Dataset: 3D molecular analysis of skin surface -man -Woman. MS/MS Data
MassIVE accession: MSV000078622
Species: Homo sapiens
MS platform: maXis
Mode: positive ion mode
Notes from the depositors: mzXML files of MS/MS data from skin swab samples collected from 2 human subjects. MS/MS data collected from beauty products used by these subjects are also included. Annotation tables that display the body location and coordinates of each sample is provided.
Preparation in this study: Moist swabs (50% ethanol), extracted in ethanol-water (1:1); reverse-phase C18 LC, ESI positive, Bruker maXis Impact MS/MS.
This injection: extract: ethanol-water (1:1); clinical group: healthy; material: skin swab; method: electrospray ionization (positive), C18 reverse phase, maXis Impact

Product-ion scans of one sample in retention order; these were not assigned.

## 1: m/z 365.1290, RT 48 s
[119.0135,65]
[173.9695,75]
[176.9380,62]
[182.0872,58]
[203.0538,71]
[251.1158,76]
[255.2455,69]
[260.9305,55]
[297.2472,100]
[298.8897,78]
[303.0123,55]
[304.0734,45]
[304.1498,96]
[305.2442,53]
[321.1142,58]
[323.2004,56]
[326.8785,65]
[344.1725,82]

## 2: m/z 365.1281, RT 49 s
[94.9415,79]
[136.0711,62]
[137.0270,67]
[165.0354,39]
[218.8608,71]
[229.1522,50]
[263.0049,42]
[272.9879,79]
[313.2696,100]
[326.0044,56]
[334.0675,55]
[342.2696,48]
[345.1921,65]
[345.9024,59]
[349.1527,55]
[349.1899,64]
[359.2362,55]
[363.2612,44]

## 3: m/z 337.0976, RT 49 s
[99.8994,62]
[237.8655,92]
[263.1179,87]
[265.2433,100]
[277.1835,67]
[279.2651,62]

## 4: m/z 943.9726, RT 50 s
[207.0724,63]
[369.1075,83]
[620.3776,50]
[639.3536,50]
[649.6107,28]
[656.6759,11]
[703.9197,61]
[712.4843,76]
[715.8991,100]
[718.6016,65]
[729.4088,50]
[760.0464,24]
[866.6282,50]
[921.7760,52]

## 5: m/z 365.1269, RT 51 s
[171.0701,80]
[181.8910,100]
[218.0782,80]
[232.0082,72]
[243.0939,83]
[301.1440,76]
[304.7572,43]
[313.9956,89]
[324.0559,65]
[324.1634,72]
[328.0415,98]
[347.7334,41]
[349.0411,100]

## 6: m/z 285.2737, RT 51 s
[107.0863,37]
[135.0515,29]
[139.0145,36]
[143.1111,38]
[149.1376,29]
[165.1684,45]
[169.9655,28]
[185.1671,31]
[187.1658,31]
[209.1972,31]
[228.9985,39]
[243.2284,24]
[244.9313,36]
[249.2488,38]
[257.2476,100]
[265.1428,32]
[274.9975,20]
[285.2768,22]

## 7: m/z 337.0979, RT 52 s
[96.0950,88]
[111.0648,63]
[223.0858,100]
[237.0406,94]
[277.0345,20]
[279.1554,27]
[287.1834,59]
[291.1364,78]
[333.9948,29]

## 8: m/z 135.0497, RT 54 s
[117.0306,42]
[135.0522,100]

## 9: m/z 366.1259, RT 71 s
[194.8453,64]
[217.0976,87]
[224.7534,100]
[233.0826,82]
[235.0924,87]
[244.1033,75]
[253.9494,89]
[300.9333,27]
[301.1750,78]
[302.1568,60]
[305.2333,55]
[309.2488,56]
[318.9774,38]
[321.2065,78]
[347.3103,84]
[349.1488,58]
[362.3890,29]
[364.0162,25]

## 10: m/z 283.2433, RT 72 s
[90.1209,51]
[125.1016,65]
[167.0949,72]
[167.1412,79]
[219.2096,70]
[225.1206,68]
[227.0569,54]
[237.2242,53]
[238.2251,53]
[240.0899,44]
[250.1418,79]
[257.1821,100]
[257.2428,72]
[265.2484,65]
[280.2036,25]
[281.1206,72]

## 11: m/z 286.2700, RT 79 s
[142.9374,48]
[163.0751,74]
[169.1830,100]
[173.0492,98]
[205.1979,70]
[211.1161,70]
[219.2115,89]
[225.8083,87]
[239.2367,65]
[243.2244,89]
[244.7758,46]
[245.0666,80]
[257.2498,74]
[263.0761,63]
[267.1952,93]
[268.0972,87]
[269.2651,78]
[269.9710,85]

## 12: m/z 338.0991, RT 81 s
[109.0624,62]
[120.0057,49]
[134.9291,59]
[159.0966,46]
[185.0075,31]
[187.0571,34]
[217.8816,32]
[234.0898,60]
[278.1456,71]
[283.8038,22]
[293.1812,50]
[294.2420,100]
[299.1754,49]
[316.8840,56]
[322.0744,41]
[331.2109,50]
[335.1855,57]
[336.3635,24]

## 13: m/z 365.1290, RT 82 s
[164.7979,51]
[176.0813,64]
[186.1517,58]
[213.1308,82]
[217.7701,48]
[243.0942,56]
[251.9398,63]
[255.3124,47]
[268.9550,89]
[276.7698,52]
[282.1766,56]
[289.0214,47]
[314.1124,60]
[347.3072,52]
[356.3603,52]
[362.4010,100]
[362.7231,51]
[363.2123,64]

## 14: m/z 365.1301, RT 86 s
[150.8979,8]
[169.1235,10]
[175.1239,9]
[188.0575,10]
[212.2716,9]
[217.8053,12]
[223.1157,12]
[238.1206,8]
[283.1336,8]
[284.1426,8]
[285.3046,7]
[305.8636,7]
[308.8225,9]
[330.9032,13]
[337.1599,8]
[342.1742,8]
[362.3139,9]
[365.1340,100]

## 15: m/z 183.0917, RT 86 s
[77.1020,39]
[97.9891,44]
[100.9287,43]
[113.9656,54]
[123.0511,32]
[128.9669,53]
[141.9546,100]
[145.9539,53]
[147.0790,11]
[155.1846,45]
[155.8423,44]
[159.9681,44]
[164.9691,44]
[181.0869,40]

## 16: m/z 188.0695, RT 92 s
[117.0652,33]
[118.0666,41]
[123.0821,35]
[125.9850,32]
[128.9850,31]
[143.0732,68]
[144.0772,31]
[145.0704,31]
[145.9563,30]
[146.0584,42]
[147.0669,40]
[153.8091,41]
[165.9907,31]
[170.9663,40]
[185.9211,21]
[188.0673,100]

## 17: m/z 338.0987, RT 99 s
[181.0840,29]
[206.8089,25]
[211.0841,15]
[294.2315,42]
[294.8019,46]
[320.2799,46]
[338.1026,100]

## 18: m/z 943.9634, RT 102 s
[371.8542,83]
[391.0244,65]
[446.9416,74]
[447.8678,85]
[520.8128,72]
[555.2674,59]
[612.0920,63]
[615.2919,89]
[629.0734,67]
[695.9843,100]
[723.0797,72]
[796.9849,98]
[798.4409,61]
[827.5755,85]
[862.4965,67]
[887.1678,83]
[921.9815,63]
[941.4708,70]

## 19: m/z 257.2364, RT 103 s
[117.0889,100]
[157.1245,52]
[170.9011,71]
[177.9428,71]
[185.1510,24]
[191.1791,52]
[197.1472,71]
[219.2175,69]
[220.1999,33]
[229.0169,62]
[229.1825,57]
[237.0284,66]
[237.2145,95]
[238.8982,59]
[255.1120,40]
[255.2336,95]

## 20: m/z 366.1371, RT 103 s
[112.0634,33]
[170.9090,17]
[181.9503,28]
[232.1722,27]
[233.1741,24]
[264.9648,24]
[276.9651,28]
[283.1289,33]
[290.1221,22]
[299.1858,36]
[307.0551,52]
[326.1197,28]
[339.2168,23]
[342.1999,27]
[344.1467,17]
[348.2462,34]
[357.1496,30]
[366.1392,100]

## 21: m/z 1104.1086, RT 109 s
[148.8756,23]
[183.0971,100]
[184.1100,19]
[741.6744,14]
[744.2242,18]
[761.8984,18]
[766.9886,31]
[835.8370,16]
[912.3574,19]
[943.9453,22]
[943.9824,39]
[944.9998,20]
[977.6434,19]
[985.7691,14]
[1040.9429,14]
[1052.0559,34]
[1101.2090,11]
[1101.9290,18]

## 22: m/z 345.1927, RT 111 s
[106.0374,33]
[106.0551,32]
[163.0790,100]
[164.0820,33]
[165.0331,25]
[185.0889,31]
[185.1133,22]
[202.9973,25]
[233.0679,36]
[236.0093,38]
[284.2837,28]
[311.1811,12]
[328.2693,30]
[343.0918,28]
[343.1913,26]

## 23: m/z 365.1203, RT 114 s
[159.0789,38]
[243.1033,70]
[266.0674,94]
[270.9202,51]
[277.2765,60]
[284.1390,75]
[307.6901,72]
[313.2204,64]
[316.2854,100]
[318.3808,91]
[319.1483,38]
[323.2290,89]
[332.2149,70]
[349.2347,51]
[359.2590,68]
[363.1703,55]
[363.2196,74]
[363.2841,81]

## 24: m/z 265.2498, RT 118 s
[130.0859,85]
[183.1039,80]
[198.9566,72]
[207.1040,96]
[214.7902,9]
[219.9371,65]
[244.9845,96]
[247.2546,100]
[248.2069,74]
[249.1516,50]
[263.1117,57]
[263.1537,20]

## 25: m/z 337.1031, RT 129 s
[145.1060,21]
[174.9840,25]
[239.0640,20]
[260.0821,13]
[266.0346,16]
[268.2695,18]
[293.0342,8]
[293.1978,17]
[296.1668,6]
[298.9271,15]
[306.0371,13]
[332.9332,9]
[333.7654,17]
[335.1813,13]
[335.2214,15]
[337.1020,100]

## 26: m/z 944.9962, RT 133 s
[447.0761,100]
[475.1440,12]
[617.2188,55]
[676.5728,39]
[681.6558,90]
[682.4979,55]
[704.3579,67]
[705.3989,24]
[863.3441,84]
[931.3846,27]
[945.0098,100]

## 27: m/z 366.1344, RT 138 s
[229.0467,75]
[272.0186,51]
[273.0437,100]
[277.1702,92]
[285.1496,73]
[294.9557,78]
[308.7801,58]
[309.2034,51]
[326.2020,51]
[350.6679,41]
[363.1852,27]
[363.7620,71]
[364.0050,17]

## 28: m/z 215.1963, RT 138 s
[145.0797,20]
[153.0274,100]
[155.1397,62]
[159.1090,62]
[178.1870,62]
[180.9447,65]
[192.9442,67]

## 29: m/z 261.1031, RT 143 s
[132.1048,96]
[133.1041,49]
[145.1013,55]
[186.9671,78]
[217.0390,51]
[225.0222,58]
[235.0040,100]
[240.9883,56]
[257.0387,29]
[259.2484,80]

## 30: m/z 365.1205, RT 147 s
[105.0283,65]
[147.8176,77]
[159.0661,81]
[182.9715,63]
[205.0864,70]
[209.1221,81]
[222.0314,74]
[233.1493,91]
[239.2270,70]
[250.0693,74]
[271.0344,96]
[297.1917,72]
[306.0753,96]
[322.0166,75]
[329.3763,100]
[345.0475,86]
[345.6911,95]
[363.2456,81]

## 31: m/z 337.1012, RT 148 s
[160.8460,4]
[172.9208,12]
[223.0976,11]
[239.2396,7]
[254.0543,15]
[257.0259,12]
[268.0546,5]
[275.2055,11]
[279.1686,9]
[295.0139,9]
[320.2692,13]
[322.2134,9]
[326.0906,18]
[334.0347,10]
[337.1039,100]

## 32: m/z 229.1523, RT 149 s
[116.0701,47]
[119.0872,41]
[121.0259,31]
[125.0639,46]
[131.1025,45]
[135.0515,36]
[185.1481,40]
[191.0964,39]
[191.1844,41]
[193.9741,65]
[197.0129,37]
[212.9911,39]
[227.0870,36]
[227.1830,31]
[229.1526,100]

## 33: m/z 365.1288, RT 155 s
[110.0685,58]
[143.0872,65]
[161.0909,40]
[165.0762,78]
[199.1642,70]
[208.1275,42]
[233.2315,100]
[281.0806,60]
[285.1797,67]
[288.8551,73]
[302.1118,47]
[309.9948,43]
[310.8820,38]
[326.8672,75]
[330.2946,53]
[331.0402,65]
[341.2391,83]
[350.4256,92]

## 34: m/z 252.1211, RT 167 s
[127.1512,96]
[157.0518,73]
[160.1902,69]
[185.1073,65]
[187.0240,92]
[195.0898,71]
[197.1188,82]
[209.9461,65]
[211.0521,100]
[217.0945,86]
[219.2170,90]
[223.1003,61]
[227.9544,65]
[233.1037,94]
[236.1371,67]
[237.0279,69]
[237.1137,82]
[239.2793,84]

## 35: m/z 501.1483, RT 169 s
[146.8905,55]
[153.0544,74]
[207.0780,55]
[225.8559,68]
[250.0821,49]
[279.0953,47]
[283.1432,63]
[296.2902,60]
[330.2151,68]
[332.2291,44]
[388.1485,42]
[395.0727,42]
[432.1535,47]
[435.2415,62]
[445.1591,49]
[471.0701,58]
[498.1982,100]
[498.5181,68]

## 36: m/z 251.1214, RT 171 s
[99.0418,70]
[99.9849,77]
[101.0645,100]
[119.0872,79]
[142.0748,72]
[152.9412,86]
[177.1311,83]
[194.9760,58]
[195.1010,68]
[201.8670,46]
[206.0939,39]
[208.0013,56]
[227.0029,75]
[233.0188,68]
[233.1187,68]
[235.9262,47]
[240.0313,56]
[249.1062,58]

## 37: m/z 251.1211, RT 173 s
[99.0458,63]
[113.9654,66]
[120.0622,63]
[131.0522,78]
[153.0667,75]
[171.1091,75]
[175.0419,68]
[184.0690,88]
[185.0505,82]
[193.0629,74]
[204.0844,71]
[209.0819,65]
[209.7819,75]
[223.9545,91]
[233.1045,65]
[236.1770,85]
[238.0588,85]
[249.1355,100]

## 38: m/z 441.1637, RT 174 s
[111.0437,100]
[123.0443,76]
[159.1164,74]
[191.0715,98]
[223.1064,87]
[236.1005,87]
[242.1451,72]
[247.0915,80]
[265.1394,78]
[288.1283,69]
[296.1600,67]
[351.1077,81]
[380.2059,65]
[397.1800,76]
[398.1246,85]
[400.1287,87]
[424.3156,72]
[439.1328,85]

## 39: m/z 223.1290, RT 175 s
[105.0345,39]
[124.0486,51]
[125.9668,57]
[129.0616,45]
[141.9491,51]
[142.0558,52]
[149.0987,38]
[151.0737,57]
[177.1125,51]
[190.1262,39]
[201.0900,57]
[202.0508,51]
[207.1352,100]
[214.1254,15]
[221.0731,11]
[221.1190,44]
[221.2226,51]

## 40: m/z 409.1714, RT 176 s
[87.0990,76]
[98.9824,85]
[132.0841,74]
[176.1047,78]
[178.1071,82]
[181.0597,69]
[185.0180,65]
[193.0777,66]
[253.1031,71]
[298.1017,60]
[335.7025,71]
[341.1323,75]
[355.1057,68]
[359.1905,72]
[362.0176,69]
[366.2333,69]
[380.4425,100]
[387.2117,65]

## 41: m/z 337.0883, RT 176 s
[106.8742,63]
[113.0578,62]
[124.0331,49]
[139.0332,26]
[160.8231,58]
[161.1716,43]
[263.1273,48]
[275.0830,63]
[298.1533,45]
[312.0164,48]
[318.1921,55]
[322.3238,38]
[335.1083,100]
[335.1482,65]

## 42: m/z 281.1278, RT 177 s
[90.1209,46]
[99.0477,48]
[135.0467,41]
[149.1302,60]
[157.9561,52]
[161.0933,38]
[165.0250,50]
[172.0606,44]
[207.0234,38]
[207.0721,60]
[219.1021,39]
[219.2082,42]
[239.0639,40]
[252.1099,38]
[259.0879,54]
[267.1166,51]
[279.1179,100]
[279.1617,39]

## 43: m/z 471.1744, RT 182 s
[139.0919,22]
[156.0955,27]
[160.9923,21]
[166.0724,28]
[199.0630,23]
[211.1099,22]
[229.1068,21]
[267.1544,35]
[277.1004,24]
[283.1734,25]
[383.0246,22]
[406.2310,28]
[416.8946,20]
[433.8637,31]
[469.1523,39]
[469.1597,25]
[469.1791,23]
[471.1800,100]

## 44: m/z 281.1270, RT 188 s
[105.0713,45]
[120.0739,41]
[153.0619,42]
[167.0847,44]
[174.0612,37]
[194.8650,53]
[198.9986,47]
[205.1237,55]
[211.0321,46]
[225.1148,39]
[229.1071,44]
[251.0873,48]
[258.0577,46]
[265.1409,100]
[278.6900,45]
[279.0523,56]
[279.1235,60]
[279.1699,41]

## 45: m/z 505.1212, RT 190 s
[144.0867,54]
[175.1080,54]
[178.9957,70]
[214.0529,67]
[225.0045,52]
[233.1437,72]
[245.1403,61]
[261.0881,49]
[281.1377,49]
[299.0859,53]
[303.0886,63]
[323.2076,100]
[361.1592,46]
[365.1417,69]
[443.8840,51]
[445.7310,69]
[481.0282,54]
[503.2226,47]

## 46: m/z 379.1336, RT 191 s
[129.0754,58]
[167.0746,78]
[193.0966,58]
[213.0611,54]
[257.1347,62]
[296.0509,60]
[301.1099,49]
[307.1424,54]
[333.0864,60]
[339.8807,83]
[341.1735,51]
[342.2221,69]
[347.0254,55]
[353.1064,57]
[361.1252,54]
[361.1668,69]
[377.1251,68]
[377.1745,100]

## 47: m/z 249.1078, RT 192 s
[79.0648,80]
[119.0852,56]
[129.0687,43]
[163.1159,68]
[171.0417,76]
[174.0352,91]
[185.1105,98]
[195.0986,100]
[213.1130,98]
[223.0087,24]
[229.2278,72]
[247.1577,72]
[247.2390,74]

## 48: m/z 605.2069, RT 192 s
[147.1225,53]
[183.0689,49]
[209.0910,58]
[232.0783,55]
[265.1497,51]
[309.0744,57]
[309.1794,52]
[349.1681,53]
[363.1327,55]
[365.1385,50]
[365.1920,51]
[369.2227,51]
[519.0934,53]
[524.6359,63]
[525.1558,51]
[602.9045,58]
[603.1982,100]
[603.2966,77]

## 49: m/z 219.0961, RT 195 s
[117.0071,45]
[118.1487,58]
[128.0629,97]
[132.8678,56]
[147.0782,67]
[157.0646,74]
[160.0898,50]
[163.1209,56]
[164.9691,77]
[173.0586,70]
[174.0693,52]
[175.0738,58]
[178.8680,58]
[187.0925,73]
[188.0847,70]
[189.0931,100]
[201.1017,45]
[217.1024,58]

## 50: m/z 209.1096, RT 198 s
[107.0863,81]
[143.9957,79]
[149.0598,98]
[151.1080,77]
[151.9410,67]
[153.0618,77]
[162.0928,30]
[162.1282,65]
[168.1023,25]
[172.1573,86]
[181.0807,68]
[193.0802,84]
[193.1211,100]
[207.0923,58]

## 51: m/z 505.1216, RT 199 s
[103.0753,17]
[177.1655,19]
[181.0572,24]
[209.1553,18]
[237.1170,17]
[240.1578,15]
[265.1946,17]
[285.1496,15]
[288.6827,16]
[296.1019,16]
[319.1161,16]
[331.6925,15]
[396.0268,18]
[490.2824,18]
[502.2848,17]
[503.1302,22]
[503.2729,18]
[505.1290,100]

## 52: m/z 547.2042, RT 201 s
[96.0559,19]
[139.1484,19]
[157.0520,16]
[170.0616,18]
[181.0653,21]
[250.1420,24]
[269.1278,17]
[316.1366,20]
[381.0605,17]
[394.2149,20]
[444.0975,18]
[518.2451,27]
[526.5243,19]
[544.1613,19]
[544.6536,17]
[545.1984,25]
[545.5318,22]
[547.2122,100]

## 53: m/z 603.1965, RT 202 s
[130.0677,23]
[151.0397,21]
[188.0656,27]
[201.0705,23]
[223.0859,23]
[297.1717,20]
[305.7451,24]
[312.1259,22]
[323.1467,21]
[323.1861,24]
[335.1708,21]
[337.0902,21]
[351.1939,22]
[365.1477,22]
[366.1368,23]
[445.1595,23]
[502.7716,31]
[603.2026,100]

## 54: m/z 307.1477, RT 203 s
[123.0775,8]
[125.0572,8]
[147.0982,9]
[164.1137,8]
[201.0254,12]
[231.0423,8]
[234.1019,8]
[236.2874,9]
[237.0069,10]
[240.1303,8]
[240.8309,11]
[271.1496,9]
[273.1459,9]
[280.0674,10]
[286.0647,9]
[289.1383,11]
[299.1099,8]
[307.1492,100]

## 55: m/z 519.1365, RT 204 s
[101.0906,54]
[109.1019,53]
[120.0798,62]
[181.0466,100]
[192.1352,51]
[220.1112,58]
[243.0878,44]
[262.0022,53]
[269.1475,44]
[280.1673,70]
[291.1182,63]
[293.1368,63]
[298.0472,53]
[361.2083,54]
[406.1114,58]
[489.4987,73]
[491.0014,80]
[498.1543,51]

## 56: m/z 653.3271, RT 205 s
[108.0194,28]
[151.0544,33]
[197.0773,26]
[282.0796,25]
[283.1068,31]
[297.1786,26]
[305.1990,32]
[313.0797,29]
[331.1459,25]
[355.0839,27]
[355.2043,28]
[381.1890,26]
[383.2075,29]
[431.2195,29]
[461.2602,29]
[486.1140,25]
[534.3311,25]
[653.3344,100]

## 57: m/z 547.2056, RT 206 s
[115.0583,25]
[122.1014,25]
[131.9084,29]
[215.0647,25]
[231.0667,27]
[267.1605,25]
[270.1381,29]
[275.1102,32]
[337.1198,33]
[340.0790,29]
[403.1091,35]
[424.2427,29]
[472.2035,25]
[508.9900,30]
[544.1713,29]
[545.2016,100]
[545.2908,46]
[545.3280,29]

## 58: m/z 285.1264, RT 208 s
[117.0954,22]
[122.0398,21]
[131.0070,22]
[133.8240,22]
[137.1298,20]
[145.0608,23]
[153.0843,20]
[171.0965,20]
[197.0607,21]
[197.1445,27]
[205.1240,19]
[216.0553,32]
[226.0717,22]
[229.1285,19]
[249.1109,25]
[257.2529,21]
[283.1521,34]
[285.1301,100]

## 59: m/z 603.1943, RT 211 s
[107.0471,14]
[134.9589,12]
[181.0571,13]
[185.0830,12]
[208.0930,15]
[208.7712,12]
[267.1590,14]
[283.1331,13]
[307.1592,13]
[376.1032,12]
[395.1517,12]
[423.8113,13]
[564.7764,12]
[583.6433,15]
[585.2504,13]
[588.3505,19]
[601.5308,15]
[603.2023,100]

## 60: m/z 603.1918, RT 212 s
[133.0283,80]
[133.0582,66]
[137.9746,95]
[160.9924,82]
[204.0760,85]
[267.1494,72]
[279.1254,82]
[313.1393,67]
[337.1109,72]
[342.2070,69]
[357.1418,90]
[360.2592,100]
[368.1636,67]
[404.1522,70]
[425.1116,72]
[429.7490,79]
[431.1199,77]
[601.3246,79]
